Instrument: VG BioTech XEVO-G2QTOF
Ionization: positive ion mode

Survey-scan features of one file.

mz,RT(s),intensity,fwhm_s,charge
128.107,534,1.6e2,3,-
131.533,534,1.6e2,3,-
90.505,534,4.1e2,6,-
297.243,534,3.1e2,2,-
186.980,534,2.1e2,7,-
130.051,535,2.4e2,1,-
439.285,535,1.7e2,3,1
158.960,535,2.0e2,6,-
199.165,535,1.5e2,2,-
279.230,535,2.7e2,5,-
148.061,536,1.8e2,5,-
195.997,536,1.4e2,5,-
263.236,538,2.2e2,3,-
147.929,538,2.1e2,4,-
135.079,538,2.1e2,5,-
176.087,538,1.7e2,4,-
149.931,538,1.6e2,3,-
469.254,538,1.4e2,3,-
139.987,538,3.8e2,3,-
110.019,538,1.8e2,3,-
139.992,538,2.6e2,4,-
223.986,538,1.3e2,4,-
113.017,539,2.2e2,4,-
184.985,539,6.2e2,10,-
470.290,539,2.8e2,1,-
453.257,539,2.4e2,1,-
188.957,539,1.9e2,1,-
130.048,539,1.9e2,6,-
382.194,539,5.0e2,5,-
111.520,539,4.1e2,4,-
451.252,539,2.3e2,2,-
553.334,539,1.4e2,3,-
121.065,539,1.3e2,2,-
417.244,539,3.4e2,1,-
91.503,539,2.1e2,5,-
267.175,540,6.2e2,5,-
169.086,540,3.5e2,6,-
436.252,540,2.2e2,2,-
492.220,540,1.8e2,2,-
470.284,540,4.5e2,2,1
469.260,540,3.2e2,2,-
382.183,540,1.2e2,2,-
163.041,540,2.3e2,4,-
451.245,540,2.2e2,3,-
156.989,540,1.8e2,2,-
498.320,540,5.5e2,5,1
130.045,540,1.9e2,4,-
135.079,540,1.9e2,2,-
142.119,540,1.6e2,1,-
112.519,541,2.3e2,7,-
436.262,541,1.9e2,3,-
381.075,541,1.6e2,2,-
469.276,541,1.6e2,2,-
491.226,541,5.0e2,3,1
90.506,541,4.1e2,5,-
224.165,541,1.8e2,2,-
268.176,541,1.7e2,2,-
190.959,541,1.8e2,2,-
241.217,541,1.8e2,2,-
158.960,541,1.6e2,1,-
525.229,541,1.4e2,2,-
484.307,541,1.3e2,2,-
498.326,541,6.2e2,3,-
417.243,541,2.7e2,2,1
213.180,541,1.3e2,1,-
491.209,542,3.3e2,2,-
140.993,542,1.9e2,5,-
131.533,542,1.7e2,7,-
186.980,542,3.1e2,5,-
281.247,542,2.6e2,3,-
279.235,542,2.1e2,6,-
169.081,542,2.0e2,2,-
470.278,542,2.9e2,2,-
113.015,542,2.7e2,5,-
451.246,542,1.6e2,2,-
156.992,542,1.3e2,5,-
453.274,542,1.9e2,3,-
176.093,542,1.2e2,8,-
90.502,543,2.5e2,1,-
147.931,543,1.6e2,3,-
267.181,543,2.6e2,3,-
110.017,544,2.2e2,3,-
516.250,544,1.4e2,3,-
338.285,545,4.5e2,5,-
284.329,545,1.8e2,7,-
288.633,548,7.3e2,5,-
412.214,548,3.8e2,8,1
240.099,548,3.6e2,4,-
272.161,548,3.4e2,7,-
289.628,548,3.0e2,6,-
997.634,548,2.4e2,4,-
549.302,548,1.8e2,6,-
190.956,548,1.5e2,10,-
184.071,548,4.5e2,5,-
279.646,548,3.6e2,5,-
139.991,548,2.4e2,4,-
113.014,549,1.8e2,9,-
255.228,549,1.5e2,7,-
200.198,549,2.6e2,4,-
219.172,549,1.5e2,5,-
545.790,550,4.9e2,4,2
537.303,550,4.8e2,5,-
543.794,550,3.6e2,5,-
91.505,550,1.7e2,8,-
149.133,550,1.4e2,3,-
149.931,550,1.2e2,9,-
286.124,551,6.9e2,6,1
560.381,551,5.4e2,5,1
277.136,551,4.4e2,7,-
544.280,551,4.1e2,4,2
309.208,551,3.9e2,7,-
279.231,551,3.9e2,6,-
287.119,551,2.8e2,7,2
532.330,552,4.5e2,10,1
269.154,552,3.0e2,6,-
500.333,553,1.7e2,4,-
142.124,553,1.4e2,11,-
176.089,553,1.8e2,6,-
135.081,555,2.2e2,13,-
110.020,555,2.1e2,8,-
223.989,555,2.1e2,4,-
479.301,556,3.7e2,6,-
113.017,556,1.8e2,7,-
139.984,556,2.0e2,9,-
171.147,556,1.4e2,12,-
255.227,556,1.6e2,2,-
532.323,556,2.8e2,3,-
186.976,556,1.9e2,3,-
90.506,558,3.8e2,4,-
479.292,558,2.2e2,4,-
140.995,558,1.8e2,7,-
195.993,558,1.8e2,2,-
553.273,558,2.5e2,3,-
131.532,558,2.4e2,2,-
275.203,558,1.6e2,4,-
121.065,558,1.2e2,5,-
297.245,559,1.6e2,2,-
91.502,559,2.4e2,3,-
163.039,559,2.2e2,4,-
224.164,559,1.7e2,4,-
158.961,559,1.6e2,7,-
188.957,559,1.6e2,4,-
452.238,560,3.1e2,1,-
267.173,560,1.5e2,3,-
522.339,561,1.7e2,4,-
554.293,561,1.4e2,4,-
128.107,561,2.2e2,3,-
160.984,561,1.3e2,4,-
553.272,561,4.7e2,2,-
186.981,561,2.5e2,4,-
277.216,561,1.5e2,4,-
353.202,561,1.2e2,2,-
147.930,562,2.1e2,4,-
532.324,562,1.6e2,4,-
135.082,562,1.6e2,3,-
286.123,562,1.2e2,3,-
261.223,562,2.8e2,1,-
139.993,562,1.4e2,3,-
130.049,563,2.9e2,5,-
113.016,563,3.0e2,2,-
623.263,563,1.9e2,4,1
141.983,565,2.5e2,3,-
110.020,565,1.9e2,4,-
149.930,565,1.4e2,3,-
195.995,565,2.2e2,4,-
693.347,565,1.4e2,3,-
235.166,565,2.0e2,2,-
158.962,565,1.8e2,1,-
90.501,565,1.6e2,3,-
279.237,565,1.5e2,2,-
171.150,565,1.2e2,3,-
169.087,566,2.5e2,4,-
281.247,566,2.5e2,5,-
163.041,566,1.9e2,2,-
156.991,566,1.8e2,3,-
331.286,566,3.6e2,2,-
139.988,566,3.3e2,11,-
356.157,566,3.1e2,4,-
381.083,566,1.5e2,3,-
176.088,566,2.1e2,3,-
353.261,566,1.4e2,2,-
313.273,567,3.6e2,3,-
203.177,567,1.3e2,2,-
475.341,567,1.3e2,1,-
169.084,567,2.8e2,3,-
356.162,567,1.2e2,2,-
469.262,567,1.2e2,2,-
121.064,567,1.8e2,1,-
532.333,567,1.8e2,1,-
297.243,567,1.6e2,1,-
255.233,568,1.7e2,2,-
131.535,568,1.7e2,3,-
224.163,568,1.4e2,2,-
279.230,568,2.3e2,3,-
223.983,568,1.3e2,4,-
90.503,568,2.6e2,1,-
142.116,568,1.4e2,1,-
190.957,568,1.9e2,2,-
131.531,569,2.2e2,3,-
176.095,569,2.1e2,3,-
520.345,569,1.6e2,2,-
90.505,569,4.3e2,6,-
130.051,569,2.3e2,6,-
112.519,570,3.1e2,3,-
653.262,570,1.2e2,3,-
158.961,570,2.6e2,1,-
186.981,571,3.0e2,3,-
148.060,571,1.7e2,3,-
520.337,571,1.2e2,3,-
251.141,571,1.2e2,2,-
94.044,571,1.9e2,2,-
156.990,571,1.8e2,6,-
279.230,571,3.6e2,5,-
160.095,571,1.8e2,1,-
110.019,572,2.7e2,3,-
141.981,572,2.6e2,3,-
223.988,572,1.8e2,7,-
143.958,572,1.2e2,1,-
130.048,572,2.7e2,2,-
224.165,573,2.1e2,6,-
281.240,573,1.3e2,1,-
135.079,573,2.5e2,7,-
163.035,573,2.3e2,1,-
329.263,573,1.7e2,7,-
224.160,573,1.6e2,4,-
142.127,573,1.3e2,3,-
255.232,573,2.6e2,5,-
329.267,573,2.5e2,3,-
141.986,573,2.2e2,4,-
311.261,573,1.5e2,1,-
284.914,573,1.2e2,3,-
184.985,573,5.4e2,12,-
186.981,574,3.1e2,3,-
190.960,574,1.9e2,4,-
140.995,574,2.2e2,5,-
163.042,574,1.6e2,4,-
381.078,575,1.5e2,5,-
148.059,575,1.4e2,1,-
281.247,575,1.3e2,2,-
354.411,576,3.3e2,2,-
140.995,576,2.0e2,2,-
130.050,576,2.6e2,5,-
139.984,577,2.6e2,2,-
158.964,577,1.4e2,3,-
139.989,577,3.7e2,1,-
279.229,577,1.5e2,4,-
525.231,577,1.3e2,2,-
496.342,578,3.2e2,6,-
163.033,578,1.4e2,3,-
224.169,578,1.3e2,1,-
112.519,578,3.3e2,3,-
91.503,578,1.9e2,6,-
141.984,578,1.8e2,4,-
156.989,578,1.8e2,1,-
483.330,578,1.4e2,4,-
184.985,578,6.5e2,12,-
419.262,578,2.4e2,1,-
113.015,578,2.4e2,2,-
141.981,578,1.6e2,2,-
281.241,579,1.9e2,2,-
176.091,579,2.3e2,3,-
142.991,579,1.3e2,1,-
482.328,579,3.9e2,3,-
128.106,579,2.5e2,2,-
110.022,579,1.4e2,4,-
135.084,579,1.3e2,3,-
267.170,579,2.0e2,2,-
335.257,579,1.5e2,2,-
94.546,579,1.4e2,1,-
437.276,580,2.5e2,2,-
153.128,580,2.0e2,1,-
131.531,580,1.8e2,3,-
121.066,580,1.3e2,2,-
139.988,580,4.9e2,8,-
475.235,580,1.6e2,3,-
114.016,580,1.4e2,4,-
223.989,580,3.3e2,1,-
203.179,581,2.4e2,1,-
482.317,581,2.4e2,2,-
113.014,581,2.0e2,3,-
140.994,581,1.6e2,3,-
156.988,581,1.4e2,2,-
113.016,581,3.1e2,9,-
186.985,581,2.9e2,4,-
335.262,581,1.7e2,2,-
454.304,581,1.3e2,1,-
163.042,582,2.1e2,5,-
156.991,582,1.7e2,1,-
141.959,582,1.3e2,2,-
149.929,582,1.3e2,2,-
91.506,582,2.2e2,3,-
176.094,582,1.8e2,3,-
101.069,582,1.4e2,2,-
224.164,582,1.8e2,1,-
91.503,583,2.5e2,2,-
135.078,583,1.4e2,1,-
142.122,583,2.2e2,6,-
141.981,583,1.5e2,6,-
141.985,584,1.7e2,4,-
190.958,584,1.6e2,4,-
158.959,584,1.6e2,7,-
156.991,584,2.6e2,4,-
224.173,584,1.4e2,3,-
140.999,584,1.2e2,3,-
110.023,586,2.2e2,2,-
148.059,586,2.1e2,5,-
163.043,586,1.4e2,5,-
132.530,586,1.3e2,3,-
203.179,586,2.4e2,6,-
195.996,587,1.4e2,4,-
142.118,587,1.3e2,3,-
111.521,587,6.4e2,4,-
277.180,587,1.3e2,2,-
176.090,587,2.3e2,4,-
141.982,587,2.0e2,5,-
188.957,587,1.5e2,1,-
251.142,587,1.2e2,3,-
147.929,587,1.4e2,2,-
109.099,587,1.3e2,2,-
110.020,588,1.6e2,7,-
113.012,588,1.6e2,1,-
112.518,588,2.9e2,8,-
140.997,588,2.3e2,2,-
176.086,588,1.8e2,2,-
158.962,588,1.7e2,1,-
496.324,588,2.7e2,2,-
169.085,588,2.3e2,5,-
532.333,588,1.5e2,2,-
381.080,588,1.4e2,2,-
112.520,588,2.6e2,2,-
156.994,588,1.2e2,5,-
139.988,589,4.5e2,4,-
140.992,589,1.6e2,3,-
131.533,589,2.2e2,2,-
153.126,589,1.3e2,2,-
496.340,590,5.5e2,2,-
263.239,590,2.8e2,1,-
223.988,590,2.1e2,3,-
337.273,590,1.6e2,3,-
151.036,590,1.6e2,2,-
94.044,590,1.8e2,1,-
281.250,591,1.9e2,6,-
182.960,591,1.4e2,3,-
525.226,591,1.2e2,2,-
523.358,591,5.9e2,6,1
493.390,591,3.7e2,4,-
496.351,591,3.6e2,1,-
121.064,591,1.2e2,3,-
493.380,591,2.2e2,3,-
156.989,591,1.7e2,7,-
525.226,591,1.2e2,2,-
555.295,592,1.6e2,5,-
158.961,592,1.6e2,3,-
227.203,592,1.4e2,6,-
142.125,592,1.5e2,4,-
297.240,592,1.4e2,2,-
263.238,593,2.4e2,2,-
130.048,593,2.2e2,6,-
295.233,593,1.3e2,4,-
142.121,593,1.3e2,6,-
224.159,593,1.2e2,4,-
493.399,594,2.0e2,3,-
283.258,596,1.6e2,6,-
141.983,596,2.0e2,5,-
163.043,596,1.3e2,2,-
539.346,596,1.3e2,2,-
485.347,597,2.6e2,1,-
188.961,597,1.9e2,4,-
440.286,597,1.7e2,1,-
539.356,597,1.4e2,2,-
477.236,597,2.2e2,1,-
140.994,597,2.0e2,2,-
281.245,597,1.4e2,5,-
439.285,597,3.7e2,3,-
169.084,597,2.8e2,2,-
224.165,597,2.0e2,10,-
403.271,597,1.9e2,3,-
421.273,598,7.6e2,4,1
149.928,598,1.4e2,1,-
90.503,598,3.7e2,1,-
484.332,598,2.1e2,3,-
130.049,598,2.1e2,2,-
279.225,598,1.4e2,2,-
91.502,598,3.6e2,1,-
477.247,598,3.1e2,1,-
151.034,598,1.9e2,2,-
148.061,598,1.4e2,3,-
188.957,599,1.2e2,3,-
439.281,599,2.6e2,2,-
283.269,599,1.9e2,3,-
281.251,599,1.4e2,3,-
163.035,599,1.4e2,2,-
110.018,600,1.7e2,3,-
163.039,600,2.0e2,2,-
477.233,600,1.5e2,4,-
128.108,600,1.5e2,3,-
284.907,600,1.5e2,2,-
91.506,601,1.8e2,2,-
279.233,601,2.0e2,2,-
113.013,601,1.7e2,3,-
